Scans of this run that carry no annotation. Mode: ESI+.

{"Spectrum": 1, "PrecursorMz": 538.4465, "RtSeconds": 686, "mz": [83.0856, 90.0551, 254.2473, 255.2510, 281.2957, 282.2763, 283.2834, 298.2384, 299.3061, 300.3092, 310.3113, 311.3148, 312.2549], "abundance": [2, 22, 6, 7, 28, 81, 100, 4, 15, 19, 4, 8, 4]}

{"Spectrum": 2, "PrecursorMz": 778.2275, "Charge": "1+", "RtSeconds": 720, "mz": [91.0574, 114.0733, 167.0563, 223.0639, 225.0436, 281.0515, 285.0099, 297.0831, 299.0624, 303.0190, 342.9961, 355.0700, 359.0292, 371.1007, 373.0799, 429.0868, 585.0130, 588.5854], "abundance": [83, 12, 12, 26, 18, 12, 57, 8, 72, 8, 11, 100, 64, 30, 15, 25, 7, 8]}

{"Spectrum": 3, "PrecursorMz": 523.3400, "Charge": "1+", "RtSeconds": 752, "mz": [142.9387, 523.3407], "abundance": [63, 100]}

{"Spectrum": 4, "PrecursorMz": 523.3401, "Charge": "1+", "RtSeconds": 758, "mz": [142.9386, 523.3405], "abundance": [64, 100]}

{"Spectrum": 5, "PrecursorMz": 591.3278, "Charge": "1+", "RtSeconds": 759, "mz": [142.9386, 164.9209, 523.3404], "abundance": [56, 8, 100]}

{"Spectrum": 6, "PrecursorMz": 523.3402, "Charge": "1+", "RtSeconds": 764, "mz": [142.9386, 523.3406], "abundance": [63, 100]}

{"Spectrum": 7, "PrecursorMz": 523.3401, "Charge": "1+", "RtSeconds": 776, "mz": [142.9387, 523.3406], "abundance": [63, 100]}

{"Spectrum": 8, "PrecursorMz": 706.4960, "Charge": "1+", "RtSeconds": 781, "mz": [153.1141, 327.0778, 383.1407, 439.2032, 495.2660, 551.3291, 607.3919, 663.4529], "abundance": [2, 13, 27, 52, 100, 57, 47, 30]}

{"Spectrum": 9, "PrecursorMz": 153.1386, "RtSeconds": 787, "mz": [79.9966, 88.0043, 89.0020, 98.0073, 98.0173, 100.0143, 101.0112, 110.0164, 111.0202, 111.9683, 112.0179, 117.9595, 118.9673, 121.0232, 129.9789, 135.9701, 140.9754, 153.1386], "abundance": [7, 7, 100, 53, 10, 14, 27, 5, 6, 21, 98, 36, 6, 5, 10, 22, 13, 57]}

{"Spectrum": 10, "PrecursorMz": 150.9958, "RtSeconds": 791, "mz": [77.9989, 87.0041, 96.0093, 99.0136, 110.0200, 113.9637, 128.0192, 131.9742], "abundance": [13, 100, 6, 5, 33, 56, 3, 31]}

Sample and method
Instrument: Q Exactive
Sample: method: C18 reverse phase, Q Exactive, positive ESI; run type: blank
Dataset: Lab ETNP 2017 and 2018
Keywords: DOM, marine metabolomes
Accession: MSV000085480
